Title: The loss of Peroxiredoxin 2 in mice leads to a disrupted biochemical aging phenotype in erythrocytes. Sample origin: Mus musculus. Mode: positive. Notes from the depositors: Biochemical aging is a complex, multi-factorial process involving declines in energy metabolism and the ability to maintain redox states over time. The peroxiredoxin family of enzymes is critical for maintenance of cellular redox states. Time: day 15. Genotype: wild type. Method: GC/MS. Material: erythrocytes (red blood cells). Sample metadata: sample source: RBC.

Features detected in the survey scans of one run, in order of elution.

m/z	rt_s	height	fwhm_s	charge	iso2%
202.3	323	7.1e4	2	-	-
170.2	323	5.9e4	2	-	-
58.3	323	7.2e4	3	-	-
98.4	323	7.4e4	1	-	-
163.1	324	7.7e4	1	-	-
135.0	324	6.3e4	1	-	-
242.0	324	5.9e4	1	-	-
146.2	325	2.4e5	2	-	-
130.1	325	2.4e5	2	-	-
276.3	325	1.7e5	1	-	-
247.2	325	1.1e5	1	-	-
224.2	325	1.1e5	1	-	-
145.1	325	1.1e5	1	-	-
172.1	325	9.6e4	1	-	-
233.1	325	9.1e4	1	-	-
171.1	325	2.7e5	1	-	-
133.0	325	2.1e5	1	-	-
232.1	325	2.0e5	1	-	-
205.1	325	1.9e5	1	-	-
206.1	325	1.7e5	1	-	-
100.2	325	1.5e5	1	-	-
168.1	325	1.5e5	1	-	-
59.1	325	1.4e5	1	-	-
252.1	325	1.3e5	1	-	-
173.1	325	1.3e5	1	-	-
219.9	325	1.3e5	1	-	-
131.0	325	1.2e5	1	-	-
129.5	325	1.2e5	2	-	-
190.3	325	1.1e5	1	-	-
170.2	325	9.9e4	1	-	-
116.0	325	9.3e4	1	-	-
132.0	325	9.1e4	2	-	-
155.1	325	8.4e4	1	-	-
115.1	325	8.2e4	1	-	-
117.1	325	7.5e4	2	-	-
150.3	325	7.0e4	1	-	-
145.7	326	2.2e5	1	-	-
208.1	326	1.6e5	6	-	-
191.1	326	1.5e5	2	-	-
220.3	326	1.4e5	2	-	-
209.1	326	1.4e5	4	-	-
193.2	326	8.6e4	2	-	-
189.3	326	7.5e4	2	-	-
159.1	326	7.4e4	1	-	-
93.1	326	6.2e4	1	-	-
174.2	326	5.9e4	1	-	-
187.6	326	6.8e4	1	-	-
205.7	326	8.0e4	2	-	-
78.1	327	7.6e4	1	-	-
82.1	327	6.3e4	2	-	-
69.1	327	1.9e5	4	-	-
186.1	327	1.0e5	2	-	-
96.4	327	8.6e4	2	-	-
57.1	327	7.9e4	3	-	-
111.5	327	6.5e4	3	-	-
98.2	327	2.6e5	2	-	-
112.2	327	1.6e5	2	1	-
55.1	327	1.6e5	2	-	-
97.3	327	8.5e4	1	-	-
68.1	327	6.0e4	2	-	-
170.0	328	9.9e4	1	-	-
85.2	328	8.4e4	2	-	-
186.4	328	7.6e4	2	-	-
185.0	328	7.1e4	1	-	-
86.2	328	1.5e5	1	-	-
131.2	328	9.5e4	2	-	-
58.1	329	1.5e5	3	-	-
211.1	329	9.4e4	1	-	-
282.2	329	6.4e4	1	-	-
190.9	330	1.2e5	4	-	-
210.2	330	6.6e4	2	-	-
130.8	330	6.3e4	3	-	-
102.1	332	1.2e5	1	-	-
392.1	333	1.9e5	1	-	-
220.6	333	1.1e5	1	-	-
193.1	333	1.0e5	2	-	-
205.3	334	2.4e5	1	-	-
146.3	334	2.2e5	3	-	-
151.1	334	1.3e5	1	-	-
206.2	334	1.2e5	2	-	-
168.2	334	9.3e4	1	-	-
337.3	334	8.4e4	1	1	-
78.0	334	8.2e4	3	-	-
58.8	334	7.9e4	2	-	-
163.0	334	6.3e4	2	-	-
100.1	334	2.6e5	1	1	21
220.1	334	2.3e5	1	-	-
191.1	334	1.9e5	1	-	-
133.1	334	1.7e5	2	1	18
59.1	334	1.6e5	2	-	-
189.2	334	1.6e5	1	-	-
252.1	334	1.5e5	2	-	-
148.1	334	1.4e5	4	-	-
131.2	334	1.2e5	1	-	-
66.1	334	9.8e4	3	-	-
145.9	334	9.1e4	1	-	-
158.0	334	8.5e4	1	-	-
103.1	334	6.6e4	1	-	-
217.1	334	6.4e4	1	-	-
211.1	334	6.3e4	1	-	-
190.0	334	6.1e4	2	-	-
57.0	334	6.1e4	2	-	-
177.1	334	5.9e4	2	-	-
209.1	334	1.9e5	2	1	-
336.3	334	1.8e5	1	-	-
192.1	334	1.5e5	3	-	-
70.0	334	9.8e4	2	-	-
216.2	334	9.4e4	1	-	-
144.8	334	8.7e4	2	-	-
172.2	334	6.9e4	1	-	-
115.2	334	6.3e4	2	-	-
76.1	334	1.3e5	6	-	-
68.8	334	9.0e4	2	-	-
96.0	334	8.4e4	6	-	-
190.4	336	6.0e4	1	-	-
198.1	337	2.2e5	1	1	-
56.1	338	6.7e4	2	-	-
78.1	338	6.3e4	2	-	-
131.0	338	2.0e5	1	-	-
243.1	338	1.8e5	1	1	-
266.1	338	1.7e5	1	-	-
221.1	338	1.4e5	2	-	-
177.1	338	1.4e5	1	1	26
193.2	338	1.2e5	1	-	-
168.1	338	1.0e5	1	-	-
117.1	338	9.5e4	1	-	-
59.1	338	8.9e4	1	-	-
267.2	338	8.2e4	2	-	-
316.2	338	8.0e4	1	1	-
222.2	338	7.3e4	1	1	-
70.1	338	6.0e4	1	-	-
100.0	338	1.7e5	1	-	-
133.0	338	1.4e5	2	-	-
146.2	338	1.3e5	3	-	-
71.2	338	1.2e5	1	-	-
242.2	338	1.1e5	1	-	-
58.1	338	1.0e5	2	-	-
281.2	339	2.4e5	2	-	-
280.5	339	1.0e5	2	-	-
145.3	339	7.2e4	2	-	-
283.2	339	6.3e4	1	-	-
132.3	339	6.0e4	2	-	-
189.2	339	6.0e4	1	-	-
170.0	339	7.1e4	2	-	-
57.2	339	7.1e4	2	-	-
187.7	339	1.1e5	1	-	-
206.2	340	9.3e4	2	-	-
96.1	340	1.1e5	3	-	-
149.1	340	8.6e4	2	-	-
119.9	340	8.4e4	1	-	-
191.5	341	6.7e4	3	-	-
208.1	341	2.0e5	4	-	-
56.1	341	1.2e5	1	-	-
133.2	341	7.8e4	1	-	-
131.3	342	7.9e4	3	-	-
392.3	342	7.2e4	2	-	-
99.1	342	7.1e4	3	-	-
193.1	342	6.5e4	2	-	-
86.2	343	7.1e4	2	-	-
209.2	343	1.1e5	1	-	-
144.2	343	8.1e4	2	-	-
95.4	344	6.6e4	2	-	-
202.2	344	1.4e5	2	-	-
174.2	344	1.2e5	1	-	-
131.1	344	7.4e4	2	-	-
130.2	345	1.9e5	2	-	-
129.5	345	8.9e4	1	-	-
203.0	345	6.6e4	2	-	-
57.2	345	7.8e4	2	-	-
71.5	345	5.9e4	3	-	-
69.6	346	7.2e4	2	-	-
149.1	346	7.7e4	3	-	-
188.1	346	7.6e4	1	-	-
188.3	347	1.7e5	1	-	-
193.2	347	7.3e4	1	-	-
210.1	347	5.9e4	3	-	-
280.9	347	1.7e5	1	-	-
282.1	347	1.0e5	1	-	-
212.1	347	8.7e4	1	-	-
270.2	347	7.7e4	1	-	-
267.2	347	5.9e4	1	-	-
255.2	348	1.5e5	1	1	-
209.2	348	1.2e5	1	-	-
133.0	348	1.2e5	5	1	28
281.3	348	8.4e4	1	-	-
134.9	348	6.9e4	2	-	-
146.1	348	6.8e4	2	-	-
132.5	348	6.9e4	3	-	-
66.1	348	6.9e4	4	-	-
84.1	349	6.5e4	1	-	-
172.7	349	5.9e4	2	-	-
173.4	349	9.9e4	2	-	-
191.3	350	1.4e5	2	-	-
206.3	350	8.0e4	2	-	-
190.7	350	1.3e5	2	-	-
205.5	352	6.9e4	2	-	-
96.1	352	6.8e4	3	-	-
281.4	352	7.2e4	4	-	-
145.3	352	6.8e4	3	-	-
66.1	353	6.0e4	1	-	-
148.4	355	7.1e4	3	-	-
205.3	356	8.5e4	2	-	-
193.1	358	7.2e4	2	-	-
206.3	358	7.2e4	2	-	-
72.2	359	1.6e5	2	-	-
99.8	359	6.1e4	1	-	-
188.1	359	1.5e5	6	-	-
59.1	359	9.3e4	2	-	-
171.1	359	2.8e5	1	1	26
74.0	359	2.3e5	2	-	-
146.0	359	1.8e5	2	-	-
130.1	359	1.1e5	2	-	-
188.4	359	1.1e5	2	-	-
187.6	359	1.1e5	2	-	-
99.2	359	1.0e5	2	-	-
145.2	359	7.9e4	2	-	-
170.1	359	7.3e4	3	-	-
132.1	359	6.8e4	3	-	-
66.0	359	1.5e5	1	-	-
131.0	359	1.0e5	2	-	-
100.2	359	6.9e4	2	-	-
79.1	359	6.6e4	2	-	-
78.2	359	6.0e4	2	-	-
87.1	360	8.1e4	2	-	-
52.2	360	7.1e4	1	-	-
120.1	360	8.1e4	4	-	-
191.9	360	7.0e4	2	-	-
77.9	361	6.1e4	6	-	-
206.4	361	1.4e5	2	-	-
96.1	362	8.2e4	2	-	-
191.2	362	1.3e5	2	-	-
134.9	362	1.2e5	1	-	-
105.1	362	1.2e5	1	1	-
163.1	362	1.1e5	1	-	-
179.2	362	8.3e4	1	-	-
190.5	362	7.4e4	2	-	-
135.2	362	1.1e5	2	-	-
84.3	363	6.9e4	1	-	-
193.1	363	6.6e4	2	-	-
149.2	363	6.5e4	1	-	-
133.2	366	7.5e4	3	-	-
145.6	366	6.6e4	1	-	-
193.3	366	6.1e4	4	-	-
66.1	368	7.3e4	3	-	-
143.1	368	1.1e5	2	-	-
100.1	368	1.9e5	2	-	-
115.2	368	1.5e5	1	-	-
59.0	368	1.1e5	2	-	-
114.2	368	8.7e4	1	-	-
169.3	369	7.8e4	2	-	-
96.1	369	6.5e4	7	-	-
67.1	369	6.2e4	1	-	-
201.2	369	1.1e5	1	-	-
174.4	370	6.1e4	4	-	-
307.6	371	1.5e5	1	-	-
266.3	371	1.2e5	2	-	-
65.4	371	6.9e4	1	-	-
150.7	371	2.7e5	1	-	-
85.0	371	2.2e5	2	-	-
187.9	371	1.5e5	2	-	-
228.0	371	1.5e5	1	-	-
101.1	371	1.4e5	2	-	-
254.0	371	1.4e5	1	-	-
220.4	371	1.4e5	2	-	-
279.3	371	1.4e5	1	-	-
308.5	371	9.3e4	1	-	-
86.1	371	7.3e4	2	-	-
201.2	371	6.9e4	1	-	-
266.0	371	6.1e4	2	-	-
202.1	371	6.0e4	1	-	-
204.0	371	2.5e5	2	-	-
176.0	371	2.5e5	1	-	-
107.1	371	2.5e5	1	-	-
60.1	371	2.3e5	1	-	-
66.1	371	2.3e5	1	-	-
268.1	371	2.2e5	1	-	-
287.0	371	2.1e5	1	-	-
106.0	371	2.0e5	2	-	-
160.7	371	2.0e5	2	-	-
150.1	371	2.0e5	1	-	-
85.2	371	2.0e5	2	-	-
288.0	371	2.0e5	2	-	-
203.0	371	1.9e5	1	-	-
102.0	371	1.8e5	2	-	-
56.1	371	1.8e5	2	-	-
166.0	371	1.8e5	1	-	-
280.0	371	1.6e5	2	-	-
113.1	371	1.6e5	2	-	-
164.1	371	1.5e5	1	-	-
239.1	371	1.5e5	1	-	-
309.9	371	1.4e5	2	-	-
220.1	371	1.3e5	2	-	-
252.1	371	1.3e5	2	-	-
126.2	371	1.1e5	1	-	-
219.2	371	1.0e5	1	-	-
138.9	371	9.3e4	1	-	-
187.0	371	9.0e4	2	-	-
62.1	371	8.8e4	1	-	-
159.1	371	8.2e4	1	-	-
237.2	371	7.9e4	1	-	-
83.2	371	7.6e4	2	-	-
218.3	371	7.2e4	2	-	-
276.9	371	7.2e4	1	-	-
278.4	371	6.7e4	2	-	-
67.0	371	6.5e4	2	-	-
238.1	371	6.3e4	1	-	-
253.2	372	2.8e5	1	-	-
55.1	372	2.8e5	2	-	-
79.0	372	2.7e5	1	-	-
161.1	372	1.9e5	2	-	-
63.1	372	1.7e5	1	-	-
84.1	372	1.6e5	2	-	-
114.1	372	1.4e5	3	-	-
51.2	372	1.3e5	1	-	-
175.0	372	1.2e5	1	-	-
129.2	372	1.1e5	2	-	-
109.0	372	9.4e4	2	-	-
53.0	372	9.1e4	2	-	-
88.1	372	8.8e4	1	-	-
64.1	372	7.7e4	2	-	-
52.1	372	7.6e4	1	-	-
99.3	372	6.3e4	1	-	-
158.1	372	1.1e5	1	-	-
69.1	373	1.5e5	5	-	-
144.2	373	2.0e5	2	-	-
127.0	373	1.1e5	2	-	-
98.1	373	1.0e5	2	-	-
86.1	373	8.6e4	1	-	-
141.3	373	8.6e4	2	-	-
127.3	374	1.2e5	2	-	-
95.9	374	1.1e5	2	-	-
169.1	374	7.9e4	1	-	-
54.2	374	6.1e4	2	-	-
100.1	374	2.3e5	2	-	-
114.5	374	1.3e5	2	-	-
142.6	374	1.1e5	1	-	-
130.8	375	6.9e4	2	-	-
281.3	375	1.1e5	3	-	-
280.7	376	6.3e4	2	-	-
267.2	376	6.2e4	1	-	-
66.0	377	8.3e4	1	-	-
58.2	377	6.7e4	1	-	-
206.1	378	1.1e5	4	-	-
192.4	378	7.4e4	3	-	-
132.9	378	6.3e4	2	-	-
177.0	378	7.0e4	2	-	-
131.2	378	8.2e4	1	-	-
298.5	379	9.5e4	2	-	-
221.1	379	6.0e4	1	-	-
191.1	379	1.1e5	2	-	-
209.1	379	9.9e4	2	-	-
188.1	379	8.5e4	4	-	-
341.0	380	6.5e4	1	1	-
192.1	380	8.0e4	3	-	-
96.2	380	6.9e4	1	-	-
71.1	380	6.3e4	1	-	-
59.2	381	9.4e4	4	-	-
209.1	382	1.1e5	1	-	-
206.1	382	6.8e4	1	-	-
66.1	382	6.2e4	3	-	-
193.0	383	9.2e4	1	-	-
193.3	383	7.5e4	1	-	-
58.1	384	7.4e4	1	-	-
74.1	384	2.3e5	1	-	-
178.1	384	6.5e4	2	-	-
316.2	385	1.4e5	1	-	-
155.1	385	7.6e4	1	-	-
188.2	385	9.6e4	4	-	-
71.9	385	1.3e5	4	-	-
206.2	385	6.9e4	2	-	-
65.7	385	6.4e4	2	-	-
78.1	385	6.1e4	5	-	-
216.3	386	1.0e5	1	-	-
59.1	386	7.8e4	5	-	-
206.7	387	2.4e5	1	-	-
299.3	387	1.2e5	6	-	-
56.2	387	8.4e4	2	-	-
224.3	387	1.3e5	1	-	-
429.1	387	9.9e4	1	1	-
209.1	387	8.8e4	5	-	-
326.2	387	7.0e4	2	-	-
112.2	387	1.5e5	1	-	-
325.1	387	1.1e5	2	-	-
98.2	387	1.0e5	1	-	-
340.2	387	8.8e4	1	-	-
96.1	387	8.3e4	2	-	-
148.9	387	7.8e4	2	-	-
132.5	387	7.5e4	2	-	-
191.1	388	1.2e5	2	-	-
190.6	389	6.2e4	3	-	-
174.1	390	1.1e5	1	-	-
146.6	390	1.3e5	1	-	-
188.2	391	8.3e4	2	-	-
131.0	391	8.1e4	2	-	-
282.2	392	7.1e4	2	-	-
96.2	393	7.7e4	3	-	-
190.6	393	6.0e4	3	-	-
148.1	393	1.4e5	3	-	-
133.1	393	9.0e4	4	-	-
131.1	394	8.4e4	2	-	-
